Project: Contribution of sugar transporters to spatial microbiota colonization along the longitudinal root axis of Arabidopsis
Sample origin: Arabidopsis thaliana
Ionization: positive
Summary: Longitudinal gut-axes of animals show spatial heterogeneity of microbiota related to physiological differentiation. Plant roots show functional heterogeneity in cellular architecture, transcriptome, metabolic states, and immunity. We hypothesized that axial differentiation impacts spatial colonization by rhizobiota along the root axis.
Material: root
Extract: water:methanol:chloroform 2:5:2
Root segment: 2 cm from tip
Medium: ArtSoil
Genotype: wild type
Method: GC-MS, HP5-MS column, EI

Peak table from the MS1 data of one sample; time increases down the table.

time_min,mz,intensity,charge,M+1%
23.28,195.055,2.5e3,-,-
23.29,192.994,4.5e3,-,-
23.30,207.163,2.9e3,-,-
23.30,415.045,2.9e3,-,-
23.31,269.044,2.7e3,-,-
23.32,191.092,2.6e3,-,-
23.33,218.112,2.5e3,-,-
23.34,192.998,4.7e3,-,-
23.34,195.058,2.8e3,-,-
23.35,344.255,7.3e3,-,-
23.35,92.061,5.1e3,-,-
23.35,345.261,4.4e3,1,37
23.35,80.059,3.9e3,-,-
23.35,103.057,3.6e3,-,-
23.35,386.304,3.6e3,1,34
23.35,128.063,3.3e3,-,-
23.35,272.249,3.2e3,-,-
23.35,331.246,2.8e3,-,-
23.35,198.139,2.5e3,-,-
23.35,291.216,2.5e3,-,-
23.35,351.310,2.3e4,-,-
23.35,131.086,2.2e4,-,-
23.35,67.055,2.2e4,1,8
23.35,121.103,1.9e4,-,-
23.35,143.088,1.8e4,-,-
23.35,109.103,1.8e4,-,-
23.35,161.135,1.8e4,1,19
23.35,97.103,1.8e4,1,9
23.35,173.135,1.7e4,-,-
23.35,157.103,1.7e4,-,-
23.35,215.182,1.6e4,1,23
23.35,282.237,1.6e4,-,-
23.35,354.333,1.6e4,-,-
23.35,199.151,1.4e4,-,-
23.35,117.071,1.3e4,-,-
23.35,469.392,1.3e4,1,42
23.35,254.204,1.3e4,-,-
23.35,343.249,1.2e4,-,-
23.35,120.094,1.1e4,-,-
23.35,185.135,1.1e4,-,-
23.35,123.118,1.1e4,1,17
23.35,211.151,1.0e4,-,-
23.35,171.119,1.0e4,-,-
23.35,155.089,1.0e4,-,-
23.35,281.229,1.0e4,-,-
23.35,271.245,1.0e4,-,-
23.35,352.314,1.0e4,-,-
23.35,158.110,9.9e3,-,-
23.35,160.125,9.7e3,-,-
23.35,227.182,9.1e3,-,-
23.35,149.134,9.1e3,1,13
23.35,267.214,8.5e3,1,30
23.35,283.244,8.5e3,1,20
23.35,71.086,8.3e3,-,-
23.35,239.182,8.2e3,-,-
23.35,146.109,8.1e3,-,-
23.35,189.166,7.9e3,1,18
23.35,187.150,7.8e3,-,-
23.35,169.104,7.6e3,-,-
23.35,228.189,7.6e3,-,-
23.35,241.198,7.6e3,-,-
23.35,214.172,7.0e3,-,-
23.35,132.093,7.0e3,-,-
23.35,197.135,6.9e3,-,-
23.35,229.197,6.5e3,1,23
23.35,144.094,6.3e3,-,-
23.35,175.150,6.2e3,1,21
23.35,137.134,6.0e3,-,-
23.35,295.246,5.8e3,-,-
23.35,296.252,5.8e3,1,27
23.35,212.157,5.3e3,-,-
23.35,309.262,5.1e3,-,-
23.35,108.093,5.1e3,-,-
23.35,163.150,5.0e3,-,-
23.35,139.150,4.8e3,-,-
23.35,342.242,4.8e3,-,-
23.35,183.119,4.6e3,-,-
23.35,73.126,4.5e3,-,-
23.35,115.057,4.5e3,-,-
23.35,172.125,4.5e3,-,-
23.35,174.140,4.3e3,-,-
23.35,61.012,4.3e3,-,-
23.35,186.141,4.2e3,-,-
23.35,226.173,3.9e3,-,-
23.35,200.156,3.8e3,-,-
23.35,366.330,3.8e3,1,24
23.35,118.077,3.6e3,-,-
23.35,273.261,3.6e3,1,29
23.35,110.108,3.5e3,-,-
23.35,196.129,3.4e3,-,-
23.35,203.181,3.4e3,-,-
23.35,330.240,3.4e3,-,-
23.35,156.094,3.4e3,-,-
23.35,142.080,2.9e3,-,-
23.35,85.102,2.9e3,-,-
23.35,242.203,2.7e3,-,-
23.35,111.118,2.7e3,-,-
23.35,141.074,2.5e3,-,-
23.35,327.305,2.5e3,1,27
23.36,135.118,1.3e4,1,17
